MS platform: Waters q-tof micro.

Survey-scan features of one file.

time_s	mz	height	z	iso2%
252	725.558	2.6e4	1	11
252	704.071	1.6e4	1	-
252	704.211	1.3e4	1	6
253	722.513	3.8e4	1	12
253	782.570	1.1e6	1	12
254	732.555	3.8e6	1	12
254	834.602	1.6e5	1	17
254	732.830	1.0e5	-	-
254	732.989	4.9e4	1	-
254	733.061	1.9e4	-	-
255	808.586	7.9e5	1	14
255	678.544	1.3e4	1	15
255	729.591	2.5e4	1	-
256	759.012	2.5e4	1	-
256	758.722	1.6e4	-	-
256	790.569	9.1e4	1	-
256	518.493	4.2e4	1	8
256	749.533	3.5e4	1	14
256	577.520	2.1e5	1	9
256	780.556	5.1e4	1	-
256	816.585	2.7e4	1	20
256	767.558	1.3e4	-	-
258	754.540	5.8e4	1	16
259	838.561	1.7e4	1	-
259	820.590	1.6e4	1	-
260	758.572	3.1e6	1	12
260	758.852	6.8e4	-	-
260	759.013	3.1e4	1	-
262	784.587	1.6e6	1	12
262	740.525	2.6e5	1	17
262	599.505	1.6e4	1	13
263	792.584	5.0e5	1	14
263	762.529	1.7e4	-	-
263	818.608	1.0e5	1	17
263	795.595	1.4e4	-	-
263	766.540	5.3e5	1	13
263	770.570	1.9e4	-	-
263	690.508	1.0e5	1	11
263	625.520	2.4e4	1	-
263	538.520	1.4e4	1	7
264	700.573	7.6e4	1	13
264	682.563	7.2e4	1	12
264	720.555	1.2e5	1	19
264	520.509	1.6e4	1	8
264	808.586	2.3e5	1	-
264	860.619	3.0e4	1	19
264	788.531	2.2e4	-	-
264	796.586	5.3e4	1	13
264	742.571	1.7e4	-	-
264	730.578	1.2e4	-	-
264	716.532	2.5e5	1	11
265	575.505	1.4e4	1	-
265	906.607	1.5e4	1	20
265	889.582	2.9e4	1	18
266	629.551	7.2e4	1	10
266	705.591	1.6e6	1	9
266	748.529	7.9e5	1	12
266	774.544	1.6e5	1	14
266	727.573	2.8e4	1	-
266	705.859	1.3e4	-	-
266	607.509	1.3e4	1	-
267	770.511	2.2e4	1	13
268	766.569	2.7e5	1	20
268	778.539	2.3e4	1	-
268	806.568	3.4e4	1	-
269	690.530	8.6e4	-	-
269	810.601	7.2e5	1	14
269	717.531	6.9e4	-	-
270	720.554	7.9e5	1	11
270	860.617	2.4e4	1	20
271	742.539	1.6e5	1	13
271	822.602	4.7e4	1	16
271	796.588	7.6e4	1	-
271	717.586	7.4e4	-	-
271	818.578	1.5e4	1	-
271	746.847	1.8e4	-	-
272	746.570	1.7e6	1	12
272	766.541	1.2e5	1	-
273	772.586	6.3e5	1	13
273	714.542	1.9e4	1	-
273	692.559	6.6e5	1	10
274	820.622	7.5e4	1	-
274	816.588	2.2e4	1	-
274	794.606	7.5e5	1	15
274	768.591	1.4e6	1	12
274	790.572	3.9e4	1	-
275	655.566	3.7e4	1	12
275	915.597	1.9e4	1	20
275	792.559	4.6e4	1	-
275	716.552	5.0e4	1	-
275	740.557	3.0e4	1	-
276	860.618	4.9e4	1	-
276	721.582	2.5e4	1	-
276	718.576	1.3e6	1	-
276	832.584	2.5e4	1	-
276	810.603	9.5e5	1	14
276	906.609	1.8e4	1	18
276	629.552	8.9e4	1	12
276	889.583	3.6e4	1	15
276	702.589	1.4e4	1	20
277	834.603	4.4e5	1	-
277	776.561	1.1e5	1	14
278	750.546	8.6e5	1	12
278	836.618	4.0e5	1	15
278	609.526	1.6e4	1	12
278	724.530	1.1e6	1	11
278	364.263	2.9e4	1	-
279	583.510	2.5e4	1	9
279	746.503	1.7e4	1	17
279	484.283	1.6e4	1	-
279	361.275	1.2e4	1	-
279	780.561	3.2e4	1	-
280	784.587	2.7e5	1	-
280	798.602	8.8e4	1	14
280	754.540	6.0e4	1	-
281	674.513	5.7e4	1	9
281	700.528	2.6e4	1	10
281	704.525	4.0e4	1	7
281	792.582	2.9e4	1	-
281	806.575	1.4e4	-	-
282	718.575	1.1e6	1	10
282	744.591	4.2e5	1	-
282	730.541	4.7e4	1	-
282	740.557	4.9e4	1	-
282	756.544	2.1e4	1	-
282	766.571	2.1e4	1	-
283	770.603	5.2e4	1	-
283	762.532	1.7e4	-	-
283	763.547	1.4e4	1	10
284	752.559	9.0e4	1	16
284	820.619	4.0e4	1	29
284	769.585	2.7e4	-	-
284	818.573	2.3e4	1	-
284	663.454	2.3e4	1	12
284	706.574	2.9e4	1	12
284	757.570	1.2e4	-	-
284	865.582	2.1e4	1	17
284	605.551	6.8e4	1	11
284	726.543	6.0e4	1	14
284	814.541	2.9e4	1	25
284	824.617	2.2e4	1	16
284	808.594	1.4e4	-	-
284	742.540	1.4e4	-	-
285	862.633	2.8e4	1	18
285	792.555	7.7e5	1	22
285	651.535	2.2e4	1	25
286	768.557	4.8e4	1	-
287	734.571	3.0e6	1	11
287	734.846	6.4e4	-	-
287	735.005	2.8e4	1	-
287	756.554	2.4e4	1	-
288	810.602	2.6e5	1	-
288	184.074	2.7e4	-	-
289	760.588	5.0e6	1	17
289	760.866	2.1e5	-	-
289	761.028	1.0e5	1	-
289	761.106	5.9e4	1	-
289	762.406	3.5e4	-	-
289	762.238	2.1e4	-	-
289	761.397	1.4e4	2	-
290	663.454	1.3e5	1	12
290	731.607	3.6e4	-	-
290	770.606	5.5e4	1	-
290	538.521	2.0e4	1	-
291	786.603	3.0e6	1	13
291	520.510	1.1e5	1	8
291	786.888	6.1e4	-	-
291	783.574	2.8e4	1	-
291	787.052	2.6e4	-	-
291	750.545	8.4e4	1	-
292	706.575	8.9e4	1	12
292	808.586	5.9e4	-	-
292	776.561	1.5e4	1	21
292	782.571	5.7e4	-	-
292	809.589	2.8e4	-	-
293	732.592	1.2e5	1	-
293	794.599	7.5e4	1	-
293	758.606	2.1e4	1	-
293	812.618	5.7e5	1	14
293	834.601	1.9e4	1	-
294	726.545	4.5e4	1	14
294	796.616	3.3e4	1	-
294	764.564	2.5e4	1	-
295	747.568	1.6e4	-	-
295	824.625	1.5e4	1	-
295	816.556	1.2e4	1	-
295	738.545	2.2e4	1	-
295	794.572	3.5e5	1	15
295	653.552	1.3e4	1	14
296	790.551	5.0e4	1	-
296	692.524	3.5e4	1	-
296	772.587	1.6e4	-	-
296	768.556	1.6e6	1	12
296	820.621	7.1e4	1	-
296	768.835	1.4e4	-	-
297	627.535	6.5e4	1	12
298	822.638	5.3e4	1	-
298	718.540	6.9e5	1	11
298	577.520	5.6e4	1	10
298	740.522	2.2e4	1	14
298	748.587	2.2e5	1	12
298	776.604	3.1e4	1	-
298	796.622	3.2e5	1	15
299	744.556	7.6e5	1	11
299	603.536	4.3e4	1	-
299	766.539	3.0e4	1	-
300	776.564	2.3e5	1	-
300	836.617	7.4e4	1	-
300	798.544	1.3e4	1	45
300	770.592	1.8e5	1	15
302	778.575	1.7e5	1	13
302	794.603	6.9e4	1	-
302	733.621	3.1e4	1	11
302	752.560	8.3e5	1	12
302	611.540	1.4e4	1	12
302	812.617	7.8e5	1	14
302	540.535	6.6e4	1	9
303	834.599	2.1e4	-	-
303	774.601	6.9e5	1	14
303	718.568	4.4e5	1	-
304	740.549	1.7e4	1	-
304	838.632	1.9e5	1	17
304	824.619	1.5e4	1	-
304	748.588	3.7e5	1	11
304	800.617	3.1e5	1	14
305	726.544	6.2e4	1	13
305	822.611	2.9e4	-	-
305	820.589	2.0e4	1	-
306	797.595	2.7e4	-	-
306	756.555	1.5e4	1	-
307	768.588	8.9e4	1	-
307	822.636	9.5e4	1	17
307	746.885	4.5e4	-	-
307	747.045	1.7e4	-	-
307	746.607	2.5e6	1	12
307	754.575	4.9e4	1	20
308	796.619	1.9e5	1	-
308	552.536	4.6e4	1	-
308	184.074	1.5e4	1	-
308	534.525	2.3e5	1	7
308	720.591	2.2e6	1	10
308	742.573	5.8e4	1	-
308	720.863	3.5e4	1	-
308	784.621	1.8e4	1	-
308	721.022	1.2e4	1	-
309	794.572	1.1e5	1	-
310	772.621	1.9e5	1	-
310	864.649	3.5e4	1	17
310	792.556	1.7e4	1	-
310	770.572	2.5e5	1	-
311	838.633	2.6e5	1	15
311	778.576	2.1e5	1	15
311	860.616	1.2e4	1	-
312	752.560	3.6e5	1	-
312	890.664	1.3e4	1	19
312	740.558	2.6e4	1	-
312	782.571	2.2e4	1	-
312	766.573	2.0e4	1	-
312	797.599	3.3e4	-	-
312	774.538	1.6e4	1	26
313	706.539	1.5e4	1	-
313	758.572	4.1e4	1	-
313	826.633	2.1e4	1	19
313	834.600	1.4e4	1	27
313	812.616	1.9e5	1	-
313	728.559	5.8e4	1	15
314	676.527	3.6e4	1	9
314	702.543	4.0e5	1	11
314	732.556	1.2e5	1	16
314	724.525	3.5e4	1	-
314	561.524	1.2e4	1	-
315	311.258	1.5e4	1	-
315	313.274	1.3e4	1	-
315	589.480	1.7e4	1	9
315	584.525	1.2e4	1	11
315	615.497	1.3e4	1	13
315	794.598	1.8e4	1	-
316	780.590	2.8e4	1	29
317	799.639	1.7e4	-	-
317	836.617	2.7e4	1	-
317	754.575	4.5e4	1	18
317	864.650	2.9e4	1	19
317	822.614	2.3e4	1	-
317	826.577	1.9e4	1	-
317	705.561	1.4e4	1	-
318	811.605	4.8e4	-	-
318	734.606	3.9e4	1	14
318	766.578	1.7e4	1	-
318	818.571	2.2e4	1	25
318	655.568	1.2e4	-	-
318	796.588	3.8e5	1	17
319	785.654	3.6e4	-	-
319	814.635	6.3e5	1	13
320	762.604	2.2e6	1	12
320	784.586	6.0e4	1	15
320	762.885	3.7e4	-	-
320	763.047	1.4e4	1	-
321	184.074	1.3e4	-	-
321	788.620	3.0e6	1	13
321	770.573	1.6e5	1	16
321	811.669	8.7e4	1	-
321	788.905	6.5e4	-	-
321	789.069	2.8e4	-	-
321	792.557	1.3e4	1	-
322	813.677	1.4e4	-	-
322	810.601	1.1e5	-	-
323	759.639	4.0e4	-	-
323	778.576	2.8e4	1	-
323	760.625	7.2e4	-	-
323	824.653	4.3e4	1	18
323	798.638	1.4e5	1	16
323	785.654	3.9e4	1	25
324	836.615	3.7e4	1	25
324	820.621	1.5e4	1	-
324	840.649	8.4e4	1	-
324	734.607	8.4e4	1	12
324	822.620	3.3e4	1	-
325	761.627	3.2e4	-	-
326	782.604	1.2e4	1	-
326	780.591	4.4e4	1	-
327	822.604	2.9e4	1	-
327	772.587	7.5e4	1	24
327	754.575	1.3e5	1	15
327	848.651	2.5e4	1	30
328	742.537	6.7e4	1	11
328	720.826	1.7e4	-	-
329	720.555	1.7e6	1	10
329	579.536	1.4e5	1	9
329	824.653	4.5e4	1	15
329	866.665	3.1e4	1	19
330	746.571	1.1e6	1	11
330	605.551	6.4e4	1	11
330	776.616	3.0e4	1	-
330	768.554	5.2e4	1	-
330	475.415	2.1e4	1	6
331	787.668	2.2e4	1	-
331	804.594	1.7e4	1	-
332	785.655	1.8e4	1	-
332	798.627	4.7e4	-	-
333	822.646	2.0e4	1	-
333	756.592	1.8e4	1	15
333	780.592	1.6e5	1	17
333	828.649	4.5e4	1	21
333	813.683	2.6e4	1	15
333	812.660	1.2e4	-	-
333	802.633	1.1e5	1	18
334	761.653	1.2e4	1	-
334	799.668	1.0e5	-	-
334	821.652	2.5e4	-	-
334	840.649	8.1e4	1	16
335	862.631	1.6e4	1	19
335	772.606	6.9e4	1	-
335	776.621	5.0e4	1	13
335	754.575	1.5e4	1	-
337	850.668	2.5e4	1	19
337	773.648	1.4e4	-	-
338	824.651	6.0e4	1	-
338	776.643	4.3e4	1	-
338	796.620	4.3e4	1	47
338	782.605	2.2e4	1	19
339	748.623	8.7e5	1	11
339	770.604	9.7e4	1	-
339	786.584	2.7e4	1	-
340	774.638	3.0e5	1	-
341	806.608	1.4e4	1	29
342	780.591	3.4e4	1	-
342	798.603	6.4e4	1	-
343	683.501	1.3e4	1	28
343	800.653	6.9e4	1	-
343	730.576	6.2e4	1	-
343	667.528	2.6e4	1	10
343	662.571	1.3e4	1	-
344	760.587	2.1e4	-	-
344	704.560	3.1e4	1	11
344	659.501	1.9e4	1	20
344	603.536	1.3e4	1	20
345	643.528	3.8e4	1	13
345	551.504	2.4e4	-	-
345	607.471	1.5e4	1	14
345	595.530	1.2e4	1	8
345	612.556	6.8e4	1	14
345	633.486	4.2e4	1	18
345	591.496	4.0e4	1	9
345	892.680	2.5e4	1	19
345	586.541	2.0e4	1	7
345	617.512	9.8e4	1	10
345	313.275	7.7e4	1	3
345	339.290	5.5e4	1	-
345	638.572	3.3e4	1	-
345	640.585	1.2e4	1	10
346	577.520	4.3e4	1	11
347	816.649	3.1e5	1	15
347	838.632	4.6e4	1	16
347	756.590	1.5e4	1	-
347	826.669	3.3e4	1	19
347	732.587	1.5e4	1	-
347	864.646	2.5e4	1	-
347	842.663	1.5e5	1	16
348	706.575	1.3e4	1	-
349	851.642	2.5e4	1	22
